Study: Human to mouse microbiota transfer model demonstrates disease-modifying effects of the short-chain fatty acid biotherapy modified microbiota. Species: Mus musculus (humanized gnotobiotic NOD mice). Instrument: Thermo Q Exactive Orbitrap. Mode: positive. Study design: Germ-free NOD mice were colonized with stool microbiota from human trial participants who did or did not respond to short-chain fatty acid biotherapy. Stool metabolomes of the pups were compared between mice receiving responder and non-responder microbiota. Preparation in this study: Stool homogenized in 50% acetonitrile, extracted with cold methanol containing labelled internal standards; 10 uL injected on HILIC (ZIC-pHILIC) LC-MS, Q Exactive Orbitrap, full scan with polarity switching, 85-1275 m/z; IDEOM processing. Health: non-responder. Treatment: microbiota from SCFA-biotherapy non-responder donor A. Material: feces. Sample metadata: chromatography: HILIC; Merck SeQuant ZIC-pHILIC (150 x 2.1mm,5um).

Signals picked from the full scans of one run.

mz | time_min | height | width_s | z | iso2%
447.217 | 10.41 | 1.6e6 | 19 | - | -
209.129 | 10.41 | 1.2e6 | 27 | - | -
418.170 | 10.41 | 1.0e6 | 10 | - | -
321.106 | 10.44 | 2.9e6 | 25 | - | -
307.165 | 10.44 | 1.3e6 | 39 | - | -
319.140 | 10.45 | 4.8e6 | 13 | - | -
323.124 | 10.45 | 3.0e6 | 36 | - | -
243.656 | 10.45 | 1.1e6 | 16 | - | -
260.161 | 10.47 | 5.2e6 | 18 | 1 | -
188.103 | 10.47 | 3.3e6 | 30 | - | -
329.147 | 10.47 | 2.8e6 | 21 | - | -
370.162 | 10.47 | 2.4e6 | 19 | - | -
344.132 | 10.47 | 1.3e6 | 8 | - | -
286.112 | 10.47 | 1.0e6 | 19 | - | -
166.092 | 10.47 | 1.0e6 | 8 | - | -
152.071 | 10.48 | 1.3e6 | 53 | - | -
492.268 | 10.48 | 1.3e6 | 19 | - | -
215.139 | 10.48 | 1.1e6 | 19 | - | -
144.102 | 10.50 | 4.4e6 | 22 | - | -
341.169 | 10.50 | 3.6e6 | 16 | - | -
232.130 | 10.50 | 2.3e6 | 35 | - | -
303.155 | 10.50 | 2.2e6 | 19 | - | -
467.251 | 10.50 | 1.8e6 | 15 | - | -
248.150 | 10.50 | 1.6e6 | 25 | - | -
165.103 | 10.50 | 1.0e6 | 17 | - | -
515.330 | 10.50 | 1.0e6 | 8 | - | -
130.050 | 10.51 | 2.5e6 | 25 | - | -
391.187 | 10.51 | 1.1e6 | 23 | - | -
162.113 | 10.53 | 3.6e6 | 25 | - | -
280.118 | 10.53 | 3.1e6 | 16 | - | -
92.110 | 10.53 | 2.5e6 | 16 | - | -
483.247 | 10.53 | 1.9e6 | 13 | - | -
203.056 | 10.53 | 1.5e6 | 18 | - | -
335.145 | 10.53 | 1.3e6 | 40 | - | -
179.082 | 10.53 | 1.3e6 | 24 | - | -
438.197 | 10.53 | 1.1e6 | 16 | - | -
361.162 | 10.53 | 1.1e6 | 15 | - | -
250.032 | 10.53 | 1.0e6 | 12 | - | -
205.090 | 10.53 | 1.0e6 | 17 | - | -
322.140 | 10.54 | 5.1e6 | 31 | 1 | -
410.202 | 10.54 | 2.2e6 | 15 | - | -
258.169 | 10.54 | 1.7e6 | 25 | - | -
344.146 | 10.54 | 1.5e6 | 28 | - | -
401.166 | 10.54 | 1.5e6 | 22 | - | -
325.113 | 10.54 | 1.5e6 | 11 | - | -
774.891 | 10.54 | 1.2e6 | 17 | 2 | -
340.139 | 10.54 | 1.1e6 | 37 | - | -
388.148 | 10.54 | 1.0e6 | 9 | - | -
365.156 | 10.54 | 1.0e6 | 12 | - | -
204.124 | 10.56 | 2.1e6 | 15 | - | -
345.250 | 10.56 | 1.6e6 | 22 | - | -
236.103 | 10.57 | 4.0e6 | 15 | - | -
141.075 | 10.57 | 2.9e6 | 18 | - | -
370.207 | 10.57 | 2.0e6 | 16 | - | -
220.083 | 10.57 | 1.4e6 | 30 | - | -
142.086 | 10.57 | 1.2e6 | 19 | - | -
416.743 | 10.57 | 1.1e6 | 11 | - | -
374.217 | 10.57 | 1.1e6 | 12 | - | -
236.150 | 10.57 | 1.0e6 | 6 | - | -
141.055 | 10.59 | 3.0e6 | 12 | - | -
456.208 | 10.59 | 2.8e6 | 13 | - | -
219.134 | 10.59 | 1.0e6 | 10 | - | -
251.103 | 10.60 | 5.2e6 | 31 | - | -
348.178 | 10.60 | 4.0e6 | 27 | - | -
213.078 | 10.60 | 3.3e6 | 22 | 1 | -
142.063 | 10.60 | 2.3e6 | 13 | - | -
379.181 | 10.60 | 1.6e6 | 35 | - | -
400.158 | 10.60 | 1.3e6 | 27 | - | -
170.093 | 10.60 | 1.1e6 | 11 | - | -
256.128 | 10.60 | 1.1e6 | 9 | - | -
210.088 | 10.62 | 4.3e6 | 26 | - | -
156.077 | 10.62 | 2.8e6 | 14 | - | -
146.072 | 10.62 | 2.4e6 | 26 | - | -
420.162 | 10.62 | 2.0e6 | 20 | - | -
291.133 | 10.62 | 1.5e6 | 16 | - | -
359.158 | 10.62 | 1.3e6 | 15 | - | -
179.107 | 10.62 | 1.2e6 | 47 | - | -
95.060 | 10.62 | 1.1e6 | 15 | - | -
654.339 | 10.62 | 1.0e6 | 7 | - | -
164.071 | 10.62 | 1.0e6 | 12 | - | -
449.232 | 10.63 | 5.3e6 | 14 | - | -
206.066 | 10.63 | 2.2e6 | 15 | - | -
146.081 | 10.63 | 2.2e6 | 18 | - | -
309.107 | 10.63 | 2.0e6 | 25 | - | -
169.069 | 10.63 | 1.9e6 | 15 | - | -
129.055 | 10.63 | 1.9e6 | 20 | - | -
164.092 | 10.65 | 4.7e6 | 18 | - | -
231.098 | 10.65 | 1.5e6 | 19 | - | -
250.143 | 10.65 | 1.2e6 | 10 | - | -
223.108 | 10.66 | 2.0e6 | 33 | - | -
141.085 | 10.66 | 1.9e6 | 5 | - | -
197.092 | 10.66 | 1.9e6 | 23 | - | -
206.082 | 10.66 | 1.3e6 | 19 | - | -
175.108 | 10.66 | 1.2e6 | 25 | - | -
294.133 | 10.66 | 1.1e6 | 7 | - | -
194.103 | 10.66 | 1.0e6 | 14 | - | -
324.130 | 10.68 | 3.6e6 | 119 | - | -
246.145 | 10.68 | 2.9e6 | 16 | - | -
217.098 | 10.68 | 2.8e6 | 15 | - | -
373.160 | 10.68 | 2.4e6 | 45 | - | -
355.223 | 10.68 | 2.3e6 | 16 | - | -
333.133 | 10.68 | 2.1e6 | 14 | - | -
280.093 | 10.68 | 1.4e6 | 25 | - | -
263.102 | 10.68 | 1.4e6 | 10 | - | -
450.234 | 10.68 | 1.4e6 | 15 | - | -
222.113 | 10.68 | 1.3e6 | 27 | - | -
250.094 | 10.68 | 1.2e6 | 62 | - | -
241.082 | 10.68 | 1.1e6 | 7 | - | -
363.155 | 10.68 | 1.0e6 | 37 | - | -
189.087 | 10.69 | 4.8e6 | 35 | - | -
233.100 | 10.69 | 2.0e6 | 15 | - | -
298.091 | 10.69 | 1.7e6 | 35 | - | -
211.118 | 10.69 | 1.7e6 | 17 | - | -
227.139 | 10.71 | 4.4e6 | 22 | - | -
371.144 | 10.71 | 1.7e6 | 5 | - | -
238.129 | 10.71 | 1.5e6 | 22 | - | -
292.103 | 10.71 | 1.2e6 | 12 | - | -
312.144 | 10.71 | 1.2e6 | 14 | - | -
202.054 | 10.71 | 1.0e6 | 12 | - | -
314.159 | 10.72 | 3.7e6 | 76 | - | -
300.120 | 10.72 | 2.9e6 | 23 | - | -
368.133 | 10.72 | 2.8e6 | 23 | - | -
211.070 | 10.72 | 1.1e6 | 21 | - | -
404.155 | 10.72 | 1.1e6 | 6 | - | -
255.097 | 10.74 | 2.9e6 | 25 | - | -
144.045 | 10.74 | 1.8e6 | 15 | - | -
362.144 | 10.74 | 1.5e6 | 13 | - | -
263.132 | 10.74 | 1.4e6 | 37 | - | -
233.113 | 10.74 | 1.3e6 | 14 | - | -
397.161 | 10.74 | 1.1e6 | 44 | - | -
628.307 | 10.74 | 1.0e6 | 8 | - | -
192.066 | 10.74 | 9.9e5 | 6 | - | -
208.095 | 10.76 | 4.7e6 | 7 | - | -
186.113 | 10.76 | 4.7e6 | 15 | - | -
392.155 | 10.76 | 3.6e6 | 37 | - | -
159.077 | 10.76 | 2.9e6 | 29 | - | -
208.034 | 10.76 | 2.6e6 | 13 | - | -
344.167 | 10.76 | 2.4e6 | 27 | - | -
221.093 | 10.76 | 2.2e6 | 37 | - | -
217.108 | 10.76 | 2.0e6 | 33 | - | -
310.150 | 10.76 | 1.8e6 | 12 | - | -
350.162 | 10.76 | 1.2e6 | 12 | - | -
218.139 | 10.76 | 1.1e6 | 8 | - | -
237.124 | 10.76 | 1.1e6 | 42 | - | -
148.039 | 10.77 | 1.7e6 | 15 | - | -
329.134 | 10.77 | 1.7e6 | 16 | - | -
459.078 | 10.77 | 1.3e6 | 15 | - | -
208.143 | 10.77 | 1.1e6 | 11 | - | -
468.147 | 10.77 | 1.0e6 | 6 | - | -
300.144 | 10.79 | 2.8e6 | 56 | - | -
452.177 | 10.79 | 2.2e6 | 35 | - | -
336.192 | 10.79 | 1.2e6 | 12 | - | -
237.088 | 10.79 | 1.2e6 | 22 | - | -
293.113 | 10.79 | 1.1e6 | 13 | - | -
341.185 | 10.79 | 1.1e6 | 12 | - | -
348.129 | 10.79 | 1.0e6 | 5 | - | -
167.082 | 10.80 | 3.8e6 | 14 | - | -
390.204 | 10.80 | 1.5e6 | 14 | - | -
188.129 | 10.80 | 1.3e6 | 35 | - | -
353.134 | 10.82 | 1.5e6 | 74 | - | -
246.017 | 10.82 | 1.2e6 | 18 | - | -
202.072 | 10.82 | 1.1e6 | 37 | - | -
324.110 | 10.83 | 1.9e6 | 25 | - | -
232.082 | 10.83 | 1.6e6 | 45 | - | -
234.088 | 10.83 | 1.5e6 | 20 | - | -
415.115 | 10.83 | 1.5e6 | 12 | - | -
454.193 | 10.83 | 1.5e6 | 86 | - | -
291.128 | 10.83 | 1.5e6 | 15 | - | -
422.165 | 10.83 | 1.2e6 | 25 | - | -
190.099 | 10.83 | 1.2e6 | 17 | - | -
165.076 | 10.83 | 1.1e6 | 19 | - | -
137.041 | 10.83 | 1.1e6 | 12 | - | -
227.128 | 10.85 | 3.4e6 | 16 | - | -
187.058 | 10.85 | 3.4e6 | 19 | - | -
342.156 | 10.85 | 3.3e6 | 28 | - | -
214.071 | 10.85 | 2.7e6 | 27 | - | -
508.143 | 10.85 | 2.2e6 | 16 | - | -
498.124 | 10.85 | 2.2e6 | 12 | - | -
134.060 | 10.85 | 2.1e6 | 15 | - | -
349.153 | 10.85 | 2.0e6 | 8 | - | -
303.105 | 10.85 | 1.3e6 | 35 | - | -
116.050 | 10.85 | 1.3e6 | 15 | - | -
324.145 | 10.85 | 1.2e6 | 39 | - | -
168.077 | 10.85 | 1.1e6 | 17 | - | -
252.160 | 10.85 | 1.0e6 | 15 | - | -
332.183 | 10.85 | 1.0e6 | 15 | - | -
282.133 | 10.86 | 2.6e6 | 37 | - | -
208.087 | 10.86 | 2.3e6 | 5 | - | -
350.144 | 10.86 | 2.2e6 | 56 | - | -
225.098 | 10.86 | 1.3e6 | 24 | - | -
260.103 | 10.86 | 1.1e6 | 16 | - | -
383.144 | 10.86 | 1.0e6 | 31 | - | -
537.246 | 10.86 | 1.0e6 | 7 | - | -
451.253 | 10.86 | 9.9e5 | 7 | - | -
453.235 | 10.88 | 2.9e6 | 15 | - | -
350.182 | 10.88 | 1.2e6 | 22 | - | -
356.133 | 10.88 | 1.2e6 | 22 | - | -
138.043 | 10.88 | 1.0e6 | 12 | - | -
202.119 | 10.89 | 3.8e6 | 28 | - | -
271.082 | 10.89 | 3.7e6 | 20 | - | -
175.079 | 10.89 | 2.9e6 | 13 | - | -
400.180 | 10.89 | 2.0e6 | 22 | - | -
285.145 | 10.89 | 1.5e6 | 103 | - | -
317.171 | 10.89 | 1.0e6 | 27 | - | -
288.143 | 10.91 | 4.6e6 | 18 | - | -
214.119 | 10.91 | 2.3e6 | 21 | - | -
244.155 | 10.91 | 1.6e6 | 15 | - | -
333.116 | 10.91 | 1.3e6 | 21 | - | -
284.135 | 10.91 | 1.2e6 | 46 | - | -
205.119 | 10.91 | 1.1e6 | 21 | - | -
214.108 | 10.92 | 3.3e6 | 23 | - | -
334.176 | 10.92 | 3.0e6 | 17 | 1 | -
184.109 | 10.92 | 2.7e6 | 15 | - | -
265.119 | 10.92 | 2.5e6 | 22 | - | -
159.063 | 10.92 | 1.8e6 | 25 | - | -
382.198 | 10.92 | 1.4e6 | 35 | - | -
290.087 | 10.92 | 1.4e6 | 15 | - | -
253.070 | 10.92 | 1.4e6 | 29 | - | -
278.112 | 10.92 | 1.3e6 | 14 | - | -
129.066 | 10.92 | 1.1e6 | 31 | - | -
295.143 | 10.94 | 4.5e6 | 14 | - | -
182.093 | 10.94 | 1.5e6 | 12 | - | -
396.182 | 10.94 | 1.1e6 | 14 | - | -
321.145 | 10.94 | 1.0e6 | 33 | - | -
142.050 | 10.95 | 1.9e6 | 18 | - | -
382.162 | 10.95 | 1.6e6 | 12 | - | -
257.125 | 10.95 | 1.6e6 | 14 | - | -
219.106 | 10.95 | 1.3e6 | 40 | - | -
387.178 | 10.95 | 1.3e6 | 26 | - | -
231.107 | 10.95 | 1.1e6 | 49 | - | -
421.159 | 10.97 | 2.3e6 | 23 | - | -
295.166 | 10.97 | 2.2e6 | 22 | - | -
299.160 | 10.97 | 1.8e6 | 18 | - | -
248.150 | 10.97 | 1.7e6 | 15 | - | -
266.089 | 10.97 | 1.5e6 | 28 | - | -
241.107 | 10.98 | 1.1e6 | 57 | - | -
215.103 | 11.00 | 3.0e6 | 16 | - | -
272.125 | 11.00 | 2.5e6 | 72 | - | -
237.135 | 11.00 | 2.5e6 | 11 | - | -
304.176 | 11.00 | 1.2e6 | 12 | - | -
326.145 | 11.01 | 3.5e6 | 43 | - | -
228.098 | 11.01 | 3.1e6 | 18 | - | -
236.103 | 11.01 | 2.7e6 | 20 | - | -
148.061 | 11.01 | 2.3e6 | 15 | - | -
225.112 | 11.01 | 2.1e6 | 14 | - | -
179.107 | 11.01 | 1.8e6 | 7 | - | -
199.080 | 11.01 | 1.8e6 | 12 | - | -
417.202 | 11.01 | 1.3e6 | 50 | - | -
243.123 | 11.03 | 3.8e6 | 14 | - | -
367.150 | 11.03 | 2.3e6 | 58 | - | -
418.230 | 11.03 | 1.2e6 | 14 | - | -
242.139 | 11.03 | 1.1e6 | 55 | - | -
210.077 | 11.04 | 4.4e6 | 35 | - | -
375.193 | 11.04 | 3.9e6 | 17 | 1 | -
265.105 | 11.04 | 3.7e6 | 14 | - | -
289.113 | 11.04 | 3.3e6 | 30 | - | -
332.151 | 11.04 | 2.8e6 | 26 | - | -
196.061 | 11.04 | 2.3e6 | 52 | - | -
227.114 | 11.04 | 2.0e6 | 12 | - | -
398.167 | 11.04 | 1.0e6 | 11 | - | -
428.177 | 11.04 | 1.0e6 | 8 | - | -
297.181 | 11.06 | 3.2e6 | 15 | - | -
565.156 | 11.06 | 3.2e6 | 26 | 1 | -
183.075 | 11.06 | 2.4e6 | 16 | - | -
305.150 | 11.06 | 2.1e6 | 15 | - | -
396.129 | 11.06 | 1.3e6 | 145 | - | -
476.175 | 11.06 | 1.2e6 | 30 | - | -
114.055 | 11.06 | 1.2e6 | 43 | - | -
360.129 | 11.06 | 1.1e6 | 45 | - | -
522.212 | 11.06 | 1.1e6 | 12 | - | -
342.119 | 11.06 | 1.1e6 | 10 | - | -
225.123 | 11.06 | 1.1e6 | 41 | - | -
86.097 | 11.07 | 4.2e6 | 16 | - | -
213.087 | 11.07 | 2.6e6 | 28 | - | -
406.171 | 11.07 | 1.5e6 | 59 | - | -
92.110 | 11.07 | 1.3e6 | 14 | - | -
327.154 | 11.09 | 2.3e6 | 20 | - | -
359.144 | 11.09 | 1.9e6 | 26 | - | -
227.053 | 11.09 | 1.9e6 | 19 | - | -
178.071 | 11.09 | 1.9e6 | 21 | - | -
362.158 | 11.09 | 1.4e6 | 11 | - | -
371.182 | 11.09 | 1.3e6 | 62 | - | -
180.116 | 11.09 | 1.1e6 | 15 | - | -
294.097 | 11.09 | 1.0e6 | 33 | - | -
289.092 | 11.10 | 3.7e6 | 77 | - | -
278.090 | 11.10 | 2.3e6 | 36 | - | -
412.146 | 11.12 | 3.5e6 | 19 | - | -
187.072 | 11.12 | 2.8e6 | 14 | - | -
236.067 | 11.12 | 2.2e6 | 14 | - | -
311.160 | 11.12 | 1.9e6 | 21 | - | -
328.101 | 11.12 | 1.6e6 | 18 | - | -
341.134 | 11.12 | 1.6e6 | 18 | - | -
381.128 | 11.12 | 1.1e6 | 13 | - | -
237.096 | 11.13 | 1.7e6 | 39 | - | -
147.077 | 11.13 | 1.4e6 | 19 | - | -
245.186 | 11.13 | 1.2e6 | 15 | - | -
397.161 | 11.13 | 1.2e6 | 46 | - | -
275.160 | 11.13 | 1.1e6 | 45 | - | -
176.092 | 11.15 | 4.6e6 | 17 | - | -
255.146 | 11.15 | 1.3e6 | 15 | - | -
430.157 | 11.15 | 1.1e6 | 49 | - | -
270.146 | 11.15 | 1.1e6 | 25 | - | -
214.083 | 11.16 | 2.6e6 | 18 | - | -
344.133 | 11.16 | 2.3e6 | 25 | - | -
274.128 | 11.16 | 2.1e6 | 66 | - | -
291.107 | 11.16 | 1.7e6 | 39 | - | -
203.140 | 11.16 | 1.2e6 | 14 | - | -
385.160 | 11.16 | 1.1e6 | 14 | - | -
292.166 | 11.16 | 1.0e6 | 14 | - | -
906.492 | 11.16 | 1.0e6 | 14 | - | -
599.254 | 11.16 | 1.0e6 | 13 | - | -
202.108 | 11.18 | 5.1e6 | 32 | - | -
334.093 | 11.18 | 2.1e6 | 16 | - | -
231.086 | 11.18 | 1.8e6 | 33 | - | -
298.114 | 11.18 | 1.8e6 | 29 | - | -
282.109 | 11.18 | 1.7e6 | 26 | - | -
281.144 | 11.18 | 1.6e6 | 30 | - | -
278.150 | 11.18 | 1.5e6 | 19 | - | -
209.093 | 11.18 | 1.4e6 | 26 | - | -
363.155 | 11.18 | 1.1e6 | 16 | - | -
511.251 | 11.18 | 1.1e6 | 15 | - | -
322.129 | 11.18 | 1.1e6 | 23 | - | -
312.144 | 11.18 | 1.1e6 | 46 | - | -
204.033 | 11.19 | 3.6e6 | 15 | - | -
239.103 | 11.19 | 2.0e6 | 41 | - | -
190.071 | 11.19 | 1.4e6 | 23 | - | -
358.149 | 11.19 | 1.3e6 | 35 | - | -
553.262 | 11.21 | 1.2e6 | 27 | - | -
194.082 | 11.21 | 1.1e6 | 16 | - | -
265.155 | 11.22 | 2.4e6 | 19 | - | -
340.124 | 11.22 | 1.4e6 | 51 | - | -
333.103 | 11.22 | 1.3e6 | 16 | - | -
307.103 | 11.22 | 1.3e6 | 43 | - | -
404.156 | 11.22 | 1.1e6 | 7 | - | -
322.189 | 11.24 | 2.8e6 | 14 | - | -
188.103 | 11.24 | 2.0e6 | 17 | - | -
165.103 | 11.24 | 1.7e6 | 13 | - | -
372.142 | 11.24 | 1.1e6 | 15 | - | -
195.113 | 11.26 | 2.5e6 | 16 | - | -
211.095 | 11.26 | 1.8e6 | 11 | - | -
343.198 | 11.26 | 1.7e6 | 15 | - | -
409.172 | 11.26 | 1.1e6 | 17 | - | -
281.162 | 11.26 | 1.0e6 | 11 | - | -
234.098 | 11.27 | 4.5e6 | 81 | - | -
158.093 | 11.27 | 3.1e6 | 13 | - | -
256.130 | 11.27 | 2.9e6 | 32 | - | -
180.087 | 11.27 | 1.8e6 | 17 | - | -
368.154 | 11.27 | 1.8e6 | 25 | - | -
245.161 | 11.27 | 1.6e6 | 18 | - | -
370.111 | 11.27 | 1.1e6 | 18 | - | -
374.158 | 11.29 | 4.3e6 | 53 | - | -
191.103 | 11.29 | 3.1e6 | 35 | - | -
236.129 | 11.29 | 3.1e6 | 14 | - | -
266.160 | 11.29 | 1.4e6 | 17 | - | -
280.165 | 11.29 | 1.3e6 | 20 | - | -
468.171 | 11.29 | 1.2e6 | 31 | - | -
284.149 | 11.29 | 1.2e6 | 39 | - | -
400.159 | 11.29 | 1.1e6 | 6 | - | -
172.097 | 11.29 | 1.1e6 | 51 | - | -
331.118 | 11.29 | 1.0e6 | 60 | - | -
239.139 | 11.30 | 2.0e6 | 21 | - | -
390.137 | 11.30 | 1.1e6 | 19 | - | -
321.076 | 11.30 | 1.1e6 | 15 | - | -
202.072 | 11.30 | 1.0e6 | 18 | - | -
272.136 | 11.32 | 3.1e6 | 15 | - | -
333.155 | 11.32 | 1.8e6 | 13 | - | -
119.055 | 11.32 | 1.1e6 | 13 | - | -
271.129 | 11.33 | 3.4e6 | 42 | - | -
294.182 | 11.33 | 2.9e6 | 18 | - | -
357.211 | 11.33 | 1.6e6 | 24 | - | -
316.162 | 11.33 | 1.2e6 | 14 | - | -
255.086 | 11.33 | 1.0e6 | 61 | - | -
240.109 | 11.35 | 1.2e6 | 49 | - | -
335.161 | 11.35 | 1.1e6 | 16 | - | -
357.165 | 11.36 | 4.7e6 | 26 | - | -
359.241 | 11.36 | 2.6e6 | 20 | - | -
104.053 | 11.36 | 2.1e6 | 13 | - | -
375.157 | 11.36 | 1.1e6 | 32 | - | -
156.072 | 11.38 | 5.1e6 | 13 | - | -
356.709 | 11.38 | 4.1e6 | 22 | - | -
182.093 | 11.38 | 2.3e6 | 12 | - | -
264.086 | 11.38 | 1.8e6 | 18 | - | -
261.117 | 11.38 | 1.8e6 | 19 | - | -
321.145 | 11.38 | 1.7e6 | 30 | - | -
401.192 | 11.38 | 1.5e6 | 48 | - | -
389.251 | 11.38 | 1.0e6 | 16 | - | -
403.179 | 11.38 | 1.0e6 | 9 | - | -
216.098 | 11.39 | 4.6e6 | 36 | - | -
314.173 | 11.39 | 2.2e6 | 17 | - | -
334.150 | 11.39 | 1.2e6 | 21 | - | -
385.256 | 11.39 | 1.1e6 | 28 | - | -
277.118 | 11.41 | 3.8e6 | 18 | - | -
198.088 | 11.41 | 2.0e6 | 16 | - | -
182.103 | 11.41 | 1.8e6 | 16 | - | -
217.069 | 11.41 | 1.4e6 | 32 | - | -
352.186 | 11.41 | 1.1e6 | 26 | - | -
315.155 | 11.41 | 9.9e5 | 44 | - | -
296.074 | 11.42 | 2.7e6 | 22 | - | -
243.098 | 11.42 | 2.5e6 | 39 | - | -
336.192 | 11.42 | 1.2e6 | 26 | - | -
